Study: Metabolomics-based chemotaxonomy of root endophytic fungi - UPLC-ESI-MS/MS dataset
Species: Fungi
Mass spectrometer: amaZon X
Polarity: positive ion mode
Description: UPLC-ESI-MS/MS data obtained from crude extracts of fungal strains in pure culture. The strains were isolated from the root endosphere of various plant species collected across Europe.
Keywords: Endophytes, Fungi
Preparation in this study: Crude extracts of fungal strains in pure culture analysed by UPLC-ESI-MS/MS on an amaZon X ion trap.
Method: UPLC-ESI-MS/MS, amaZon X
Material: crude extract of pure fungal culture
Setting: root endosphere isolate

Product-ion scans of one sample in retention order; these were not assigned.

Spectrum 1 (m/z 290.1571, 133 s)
# m/e	Height
106.130	6
109.084	14
141.136	9
165.053	5
201.935	6
202.227	8
204.965	10
220.979	5
222.924	100
225.212	5
227.028	8
232.146	16
242.946	5
243.914	9
245.991	67
247.029	15
247.179	9
249.928	6
255.177	5
259.040	7
261.177	29
266.914	71
269.874	7
270.762	14
271.011	10
271.996	9
272.949	10
284.984	14

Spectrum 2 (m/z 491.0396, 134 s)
# m/e	Height
249.111	12
260.900	8
266.964	7
278.969	17
283.856	8
296.029	19
296.933	33
344.897	8
357.953	29
362.996	100
364.027	36
375.981	38
376.984	13
405.059	13
428.080	8
435.937	8
445.966	15
446.980	12
454.063	12
455.062	14
456.075	9
471.182	8
471.999	28
472.950	35
473.286	16
474.057	11
474.313	23
477.574	7

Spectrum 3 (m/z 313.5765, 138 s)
# m/e	Height
109.113	9
137.178	7
159.198	17
209.084	13
216.928	9
219.959	11
221.897	21
237.137	12
239.177	29
242.147	9
253.928	8
257.204	37
258.265	11
259.116	9
260.993	10
266.118	9
267.115	24
276.147	16
293.900	100
294.209	10
294.808	11
295.215	35
295.899	11
296.255	15
297.111	26
298.116	11
309.985	9
311.877	85

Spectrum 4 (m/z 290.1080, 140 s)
# m/e	Height
134.157	15
149.078	17
198.035	24
200.077	30
204.910	24
217.147	22
218.178	14
220.913	15
222.917	100
228.178	16
229.079	21
230.145	14
243.108	48
246.047	36
253.897	9
254.131	15
255.178	16
261.142	12
266.915	66
268.700	15
270.088	13
271.008	41
271.245	19
272.094	22
272.218	15
273.233	27
277.991	16
286.187	11

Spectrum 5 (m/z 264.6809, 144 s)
# m/e	Height
123.122	11
135.157	12
143.043	8
145.167	9
149.036	15
157.112	14
167.029	8
171.194	7
177.045	16
179.121	7
183.081	12
185.051	8
187.112	7
189.093	25
195.100	8
199.080	44
203.096	14
207.047	15
209.079	16
217.153	18
219.007	8
220.040	8
227.109	32
229.117	12
234.996	16
245.148	100
246.031	15
247.132	33

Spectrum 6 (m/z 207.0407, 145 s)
# m/e	Height
105.098	14
107.089	3
109.081	5
111.072	13
113.106	31
117.124	22
119.072	6
123.106	15
124.992	3
133.070	32
139.030	9
143.025	12
145.055	17
146.178	2
147.180	7
151.081	8
153.084	3
159.150	7
161.064	69
170.895	7
171.109	3
176.966	2
177.142	2
179.118	6
187.007	17
189.057	100
190.962	3

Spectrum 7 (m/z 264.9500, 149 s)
# m/e	Height
133.081	16
143.000	11
145.167	12
146.075	12
147.129	12
149.041	27
155.060	26
157.117	29
161.074	12
163.145	16
164.052	11
177.076	31
189.056	18
199.118	38
200.125	9
201.034	10
203.190	16
207.067	18
209.051	17
217.095	28
219.030	9
220.120	21
227.080	35
229.003	11
235.088	19
245.107	100
246.068	24
247.077	51

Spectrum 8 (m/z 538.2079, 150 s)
# m/e	Height
233.986	11
251.985	18
259.951	14
261.997	34
264.020	39
277.999	100
279.021	30
280.020	95
281.000	17
295.983	66
296.920	37
297.950	19
299.091	12
344.062	11
349.076	20
350.043	12
366.013	11
366.989	43
369.984	18
384.884	17
385.078	14
388.026	38
400.130	11
406.046	57
406.967	15
414.061	13
502.038	16
520.979	26

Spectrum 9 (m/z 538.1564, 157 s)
# m/e	Height
196.007	10
252.014	32
259.976	14
261.992	26
264.023	21
277.969	100
278.964	29
279.996	92
281.072	10
282.035	12
295.974	70
297.040	26
298.014	21
325.979	10
349.030	25
349.962	11
366.031	17
367.027	27
369.956	15
385.011	31
387.967	40
406.047	61
407.043	25
412.055	17
423.941	16
502.053	19
520.057	16
520.933	23

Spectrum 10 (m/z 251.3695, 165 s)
# m/e	Height
117.035	34
135.116	9
145.027	11
147.139	17
162.112	16
163.108	23
165.084	14
173.053	11
177.990	10
186.991	26
189.069	9
192.047	10
193.147	20
203.171	42
205.899	22
207.159	23
208.026	86
208.933	19
214.983	52
215.159	24
221.139	24
225.741	15
226.993	11
231.117	17
232.036	48
233.095	100
234.005	29
236.115	9

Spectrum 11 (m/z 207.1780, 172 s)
# m/e	Height
103.091	3
105.108	5
107.095	4
111.149	19
113.070	6
117.044	7
119.052	5
123.088	4
127.948	2
129.148	3
133.102	10
138.949	2
143.082	19
145.093	14
147.055	28
149.048	3
149.991	3
161.082	33
163.067	4
164.949	3
165.137	2
171.093	13
179.059	2
187.043	6
189.082	100
189.972	2

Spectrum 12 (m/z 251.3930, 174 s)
# m/e	Height
111.022	7
119.021	9
121.147	10
135.042	15
161.085	12
166.979	15
173.104	29
175.115	21
176.091	12
179.022	11
181.944	22
189.897	6
193.179	7
203.112	9
205.127	19
207.044	13
207.259	6
207.950	36
209.015	14
213.051	16
214.981	51
215.173	11
221.981	8
223.991	9
231.089	13
232.029	69
233.056	100
234.039	23

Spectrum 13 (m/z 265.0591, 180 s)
# m/e	Height
111.147	8
121.096	23
131.083	10
145.036	8
157.099	8
159.087	8
164.956	10
170.993	8
173.158	8
176.997	14
181.117	8
187.084	7
189.055	27
193.178	8
199.153	53
203.158	13
207.068	12
209.136	8
217.079	15
220.046	14
227.103	34
229.180	8
235.038	8
245.138	100
245.817	12
246.075	15
247.161	35
247.977	9

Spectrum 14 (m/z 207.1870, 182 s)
# m/e	Height
107.147	4
109.012	9
111.078	7
113.037	4
117.089	12
118.990	6
124.990	10
129.021	6
131.075	4
133.174	13
138.900	11
143.015	28
143.165	9
145.075	24
147.103	21
148.918	21
158.997	21
161.070	48
163.137	7
165.118	7
170.995	16
177.042	25
186.963	57
188.008	15
188.774	7
189.093	100
190.869	3
204.866	3

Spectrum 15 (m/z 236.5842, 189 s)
# m/e	Height
118.046	36
123.004	3
133.069	5
147.078	10
157.187	3
161.055	12
163.035	6
171.042	6
173.048	4
175.123	18
176.103	7
177.105	3
179.213	3
180.115	4
189.134	29
189.938	3
190.960	11
191.195	4
191.962	5
193.194	3
195.038	4
199.161	31
206.990	6
207.186	5
217.160	100
218.065	10
219.960	3
220.123	4

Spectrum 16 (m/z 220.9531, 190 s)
# m/e	Height
102.107	18
111.061	31
116.958	3
119.131	17
128.022	11
135.147	6
141.114	2
142.176	4
145.167	8
149.147	4
159.088	22
160.178	5
161.168	54
165.084	13
175.022	5
176.021	4
177.084	31
179.017	4
189.013	9
189.867	6
192.021	7
193.021	6
195.959	6
200.053	9
200.999	100
202.026	35
203.157	23
219.048	26

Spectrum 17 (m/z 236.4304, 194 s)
# m/e	Height
118.095	14
119.107	6
131.127	6
135.154	4
143.131	4
147.188	5
148.140	5
149.128	11
157.079	10
161.105	14
163.150	21
164.136	4
166.053	4
174.023	4
174.810	4
175.077	25
176.043	9
189.136	36
190.092	7
193.095	5
199.119	28
207.060	9
208.121	5
216.065	6
217.126	100
218.133	20
218.912	4
220.096	6

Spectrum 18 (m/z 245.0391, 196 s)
# m/e	Height
120.073	19
121.054	7
123.134	7
131.056	10
141.053	11
149.063	12
159.104	13
161.070	10
171.125	8
175.101	10
181.062	7
183.019	10
185.050	13
187.073	7
189.131	33
199.088	34
201.087	14
206.941	16
209.055	23
209.253	21
213.905	8
215.178	12
217.079	38
224.989	12
225.223	12
226.121	16
227.062	100
233.991	7

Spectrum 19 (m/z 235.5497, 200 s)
# m/e	Height
119.084	7
123.127	11
125.153	6
133.093	10
137.090	8
145.028	6
147.054	12
149.092	11
156.990	8
158.977	9
161.102	27
163.040	7
173.179	11
174.131	11
175.118	54
176.006	13
179.054	8
189.122	45
190.178	7
191.043	10
192.971	6
199.142	29
205.972	8
206.998	10
207.197	11
216.085	17
217.065	100
217.842	7

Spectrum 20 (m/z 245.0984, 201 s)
# m/e	Height
115.053	14
120.105	12
132.139	17
141.042	11
143.022	12
145.112	19
149.124	12
157.116	17
161.026	15
165.075	15
167.135	19
170.980	14
181.071	21
184.138	11
185.070	36
189.152	50
191.112	11
197.143	31
198.208	13
199.126	61
201.076	14
203.177	11
209.120	40
215.096	18
217.142	51
225.118	56
226.116	13
227.072	100

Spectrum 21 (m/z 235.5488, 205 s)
# m/e	Height
118.986	4
123.139	8
131.051	6
133.054	5
135.039	4
147.138	14
157.120	5
158.968	5
161.134	9
163.120	19
164.971	7
173.170	5
174.120	8
175.095	47
176.113	10
178.062	3
179.156	11
189.043	20
191.200	9
192.134	7
193.070	4
198.146	5
199.149	20
207.126	18
211.834	4
216.141	18
217.078	100
225.928	3

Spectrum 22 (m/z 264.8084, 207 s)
# m/e	Height
107.072	13
119.141	10
137.047	12
147.021	11
148.988	32
151.034	11
154.985	21
163.073	25
177.058	18
178.985	19
183.042	16
189.164	21
199.062	26
203.076	19
205.064	12
207.003	38
217.118	15
218.996	16
220.022	11
221.052	35
227.087	20
228.194	12
229.141	20
235.025	42
236.015	10
245.100	100
246.091	33
247.085	71

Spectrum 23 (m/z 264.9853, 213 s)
# m/e	Height
116.073	14
117.038	8
119.147	10
123.078	14
143.080	11
147.004	15
151.132	8
159.079	9
163.043	15
164.105	9
177.053	12
179.129	10
189.118	35
199.114	36
201.064	12
203.055	12
207.091	20
217.065	25
217.228	10
218.993	9
220.109	13
227.105	62
228.106	9
229.119	8
234.958	24
245.080	100
246.055	23
247.080	58

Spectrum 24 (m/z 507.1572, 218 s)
# m/e	Height
237.065	23
259.062	27
265.037	100
299.117	27
365.178	29
372.999	26
384.209	23
419.912	22
421.955	37
423.210	22
444.042	73
445.103	50
447.900	28
451.119	39
460.041	29
461.962	60
462.903	57
470.052	26
473.049	26
475.485	33
480.050	28
486.803	22
487.897	23
488.110	52
488.511	35
488.905	65
489.927	49
491.179	37

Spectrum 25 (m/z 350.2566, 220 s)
# m/e	Height
207.178	6
220.058	5
229.053	5
237.065	6
240.229	5
242.972	14
260.964	13
261.117	5
262.981	7
288.977	25
290.041	10
293.268	6
295.022	6
296.020	6
301.057	6
306.997	8
313.079	9
313.986	11
321.996	26
323.838	12
328.868	7
331.123	35
332.065	100
333.053	52
333.350	7
333.986	13
334.335	9
338.866	7

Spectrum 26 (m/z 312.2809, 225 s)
# m/e	Height
117.060	5
145.061	82
146.046	5
162.033	3
175.066	4
176.070	2
177.028	100
178.011	14
188.044	75
189.027	6
206.178	3
267.040	2
292.012	4
292.991	3
293.900	16
294.953	4

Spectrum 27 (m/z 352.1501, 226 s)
# m/e	Height
255.055	4
261.025	2
273.043	19
291.049	100
292.053	8
323.967	2
332.053	18
333.038	9
333.986	5
335.146	5

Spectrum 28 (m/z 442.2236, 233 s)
# m/e	Height
265.937	3
326.007	4
338.001	3
350.976	9
351.985	2
354.016	7
355.018	4
360.956	3
361.952	3
364.964	4
368.985	34
369.975	10
378.928	2
380.022	28
381.012	9
394.895	3
397.042	5
398.016	100
399.018	21
399.816	2
406.007	4
406.914	6
415.974	30
417.012	8
417.419	3
423.978	23
424.999	10
425.824	3

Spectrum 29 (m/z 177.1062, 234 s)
# m/e	Height
110.959	15
114.928	21
119.052	18
147.146	30
149.082	92
156.955	7
158.839	100
158.956	24

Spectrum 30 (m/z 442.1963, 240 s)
# m/e	Height
215.066	13
225.163	21
314.161	14
316.273	15
335.053	14
339.098	17
368.953	34
377.026	15
379.944	21
383.017	18
392.081	20
395.718	16
395.951	35
397.026	25
397.920	36
398.229	15
400.018	13
405.207	16
405.948	16
406.308	18
408.959	14
416.079	26
423.170	19
424.247	20
425.166	100
426.276	19
429.491	21
432.443	13

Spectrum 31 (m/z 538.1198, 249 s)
# m/e	Height
265.113	5
267.127	4
277.946	3
293.103	27
294.130	7
295.098	100
296.100	13
297.049	2
384.051	2
385.046	3
386.157	2
405.916	3
422.023	3
422.997	4
479.460	3
500.522	2
502.073	4
518.754	3
519.066	2
519.971	3
520.998	4
526.803	2

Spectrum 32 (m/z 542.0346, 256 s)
# m/e	Height
182.018	6
237.978	14
250.022	4
255.997	4
281.941	27
295.141	4
297.924	4
298.988	4
303.989	4
309.241	5
309.943	12
328.007	6
359.066	11
381.320	10
382.039	100
382.982	22
384.054	25
385.021	8
389.917	4
398.178	4
407.960	5
413.938	10
418.051	9
425.905	13
426.048	5
472.081	6
523.894	4
524.172	5

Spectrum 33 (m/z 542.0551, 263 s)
# m/e	Height
238.007	9
282.000	21
283.002	12
295.100	58
296.088	58
297.131	19
298.083	13
298.969	10
311.075	10
359.009	19
364.025	10
371.975	9
380.020	11
382.026	100
383.095	12
384.011	50
407.949	14
414.128	11
423.084	8
426.025	24
426.972	8
441.961	9
443.092	9
471.985	11
522.054	11
523.073	14
524.046	39
525.058	47

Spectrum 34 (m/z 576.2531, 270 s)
# m/e	Height
178.163	5
183.181	21
184.060	5
211.109	50
211.994	10
212.177	5
223.154	8
251.121	62
252.095	5
267.095	11
288.118	5
326.186	96
327.113	8
331.077	87
332.071	12
333.214	4
356.961	4
392.179	4
433.159	11
434.269	5
439.236	16
460.019	4
461.239	100
462.174	11
463.266	4
539.010	5
557.010	18
558.158	6

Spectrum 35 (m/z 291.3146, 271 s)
# m/e	Height
161.025	2
163.085	2
174.008	3
188.178	2
207.991	3
213.040	3
217.119	4
218.009	2
226.989	31
229.027	20
231.071	29
232.022	3
237.053	3
242.994	3
245.074	42
245.975	3
247.025	5
248.929	6
255.017	35
256.078	4
261.086	7
272.122	14
273.021	100
273.309	2
274.048	10

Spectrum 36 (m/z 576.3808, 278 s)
# m/e	Height
183.163	20
211.081	34
251.100	47
326.176	78
327.204	17
331.046	30
332.131	10
350.018	13
424.002	9
444.071	9
461.280	100
462.242	18
512.931	11
513.278	9
517.058	14
528.155	16
528.953	10
530.249	9
530.912	9
531.158	9
539.134	19
540.993	9
548.506	9
556.960	38
558.135	27
558.852	15
559.083	15
559.997	14

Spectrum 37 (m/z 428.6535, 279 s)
# m/e	Height
150.080	6
206.233	14
215.996	8
225.146	8
239.230	7
244.084	8
256.242	7
257.009	8
271.024	9
283.070	9
286.179	6
324.147	7
357.119	7
367.084	11
367.311	8
368.131	9
371.428	6
383.176	6
385.897	6
400.038	11
404.438	8
409.271	100
410.279	89
411.242	49
412.319	37
413.200	28
414.158	13
427.141	7

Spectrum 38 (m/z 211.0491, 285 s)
# m/e	Height
105.143	5
107.094	3
118.990	4
122.890	4
123.162	5
131.124	6
133.102	16
134.053	3
135.072	7
137.087	9
139.131	17
143.099	10
145.031	6
149.161	10
151.149	3
153.010	11
160.962	8
163.132	22
165.059	28
167.039	8
173.125	9
179.053	2
181.126	4
183.071	3
191.086	100
192.151	7
193.030	34
194.075	4

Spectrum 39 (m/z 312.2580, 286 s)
# m/e	Height
115.094	8
117.159	20
121.078	8
137.031	6
143.040	12
145.082	100
146.111	7
162.028	14
175.024	7
176.090	12
177.055	79
188.052	24
192.028	7
218.077	31
235.087	8
239.119	4
241.084	4
253.084	5
263.041	5
267.026	7
268.010	8
277.133	5
280.035	7
292.036	19
293.040	8
294.040	11
295.109	12
296.986	5

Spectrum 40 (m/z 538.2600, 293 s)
# m/e	Height
212.008	9
279.921	10
295.971	23
297.031	9
298.059	17
338.994	25
356.016	100
357.004	95
366.030	22
377.658	10
378.042	40
379.033	12
396.068	32
397.132	12
408.053	33
410.027	15
421.128	10
421.967	62
422.975	20
424.041	42
425.068	30
426.077	14
439.979	24
440.457	11
440.989	11
441.683	11
442.088	13
455.062	21

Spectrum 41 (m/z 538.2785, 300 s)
# m/e	Height
283.075	16
295.176	16
331.037	27
355.985	39
357.015	39
378.052	22
395.988	24
421.965	35
424.107	29
427.085	17
438.125	15
440.019	27
455.123	23
491.910	65
492.885	27
493.913	33
501.211	19
502.128	26
508.115	21
509.882	100
510.892	21
511.908	16
519.044	42
519.221	22
519.937	29
520.176	53
521.114	42
521.992	34

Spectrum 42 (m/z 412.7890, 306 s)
# m/e	Height
126.118	8
131.151	11
135.114	7
159.088	9
161.058	8
185.160	8
197.118	11
205.072	9
206.076	18
222.241	8
253.092	7
270.986	9
286.134	7
293.099	10
310.168	9
324.268	13
325.303	7
352.233	8
354.169	12
375.262	8
382.358	9
393.123	22
394.285	76
395.121	23
395.358	13
396.230	54
397.264	100
398.269	30

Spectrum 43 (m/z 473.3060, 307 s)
# m/e	Height
229.244	8
279.143	23
281.205	13
295.106	8
297.165	28
299.173	14
311.191	18
313.132	8
339.171	11
357.225	12
375.149	11
385.025	11
401.196	16
407.268	14
409.200	9
417.277	12
419.251	38
420.261	20
425.217	14
427.203	10
435.183	30
436.149	8
437.214	70
438.219	10
453.208	77
454.250	32
455.222	100
456.222	26

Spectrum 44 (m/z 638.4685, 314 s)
# m/e	Height
313.991	3
530.060	4
555.085	2
562.072	3
571.966	8
572.985	11
574.020	5
588.975	4
589.965	100
590.969	36
591.880	8
602.960	5
604.010	3
618.986	4
619.989	2
620.162	2
621.000	15
621.956	6

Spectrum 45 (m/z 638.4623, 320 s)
# m/e	Height
530.012	5
560.005	2
561.980	4
572.023	8
573.035	10
574.071	5
589.009	15
589.992	100
591.012	38
591.994	6
601.030	2
602.968	6
619.173	4
619.969	7
621.010	17
621.972	4

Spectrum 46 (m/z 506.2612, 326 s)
# m/e	Height
182.022	8
279.089	9
280.013	18
281.040	16
281.978	22
283.038	10
291.971	18
310.022	11
325.004	19
372.035	11
390.037	100
391.010	18
407.083	9
407.733	7
408.010	23
409.004	10
429.183	9
435.193	7
435.987	7
451.252	15
453.210	18
458.063	16
469.201	23
471.203	23
486.229	7
487.219	34
488.114	20
489.204	19

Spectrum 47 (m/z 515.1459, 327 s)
# m/e	Height
245.080	14
246.079	3
326.804	4
373.163	7
400.113	5
414.169	4
442.219	4
453.221	6
455.186	8
457.001	4
457.236	4
469.306	3
477.276	7
479.222	6
481.157	3
483.206	100
484.232	25
485.257	28
486.236	4
487.248	10
495.230	52
496.177	20
497.245	33
498.239	14
498.817	3
499.217	7
504.866	4
507.725	3

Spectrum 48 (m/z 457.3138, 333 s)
# m/e	Height
279.207	9
281.189	100
282.187	21
283.172	16
297.155	7
299.179	8
321.178	7
323.210	11
327.064	8
339.161	7
341.202	5
345.160	10
375.178	6
379.266	5
393.211	6
403.260	33
404.206	7
409.204	6
419.253	14
420.242	6
421.253	53
422.275	15
423.244	8
437.241	26
438.215	6
439.231	98
440.245	37
441.228	9

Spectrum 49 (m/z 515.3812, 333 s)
# m/e	Height
485.223	100
486.238	25
487.218	3
496.280	3
497.226	20
498.299	4
499.190	2

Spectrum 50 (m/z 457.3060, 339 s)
# m/e	Height
279.167	13
281.191	21
283.163	9
293.212	6
297.121	7
299.164	7
311.165	10
315.162	6
319.157	8
339.184	20
351.177	8
365.243	10
381.189	6
383.199	6
401.209	6
403.263	21
407.188	7
409.337	11
419.187	24
420.291	18
421.273	46
422.271	12
425.211	10
437.236	74
438.264	36
439.248	100
440.281	17
441.243	21

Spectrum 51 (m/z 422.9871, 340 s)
# m/e	Height
247.145	12
253.126	7
263.124	7
265.134	9
267.117	8
279.140	8
281.121	14
283.239	7
291.104	7
293.210	7
297.153	13
307.114	7
311.165	8
335.246	9
345.286	7
351.184	11
363.227	7
365.191	8
377.274	7
379.247	7
385.088	8
387.278	31
391.227	8
393.178	11
403.224	80
404.263	33
405.227	100
406.189	16
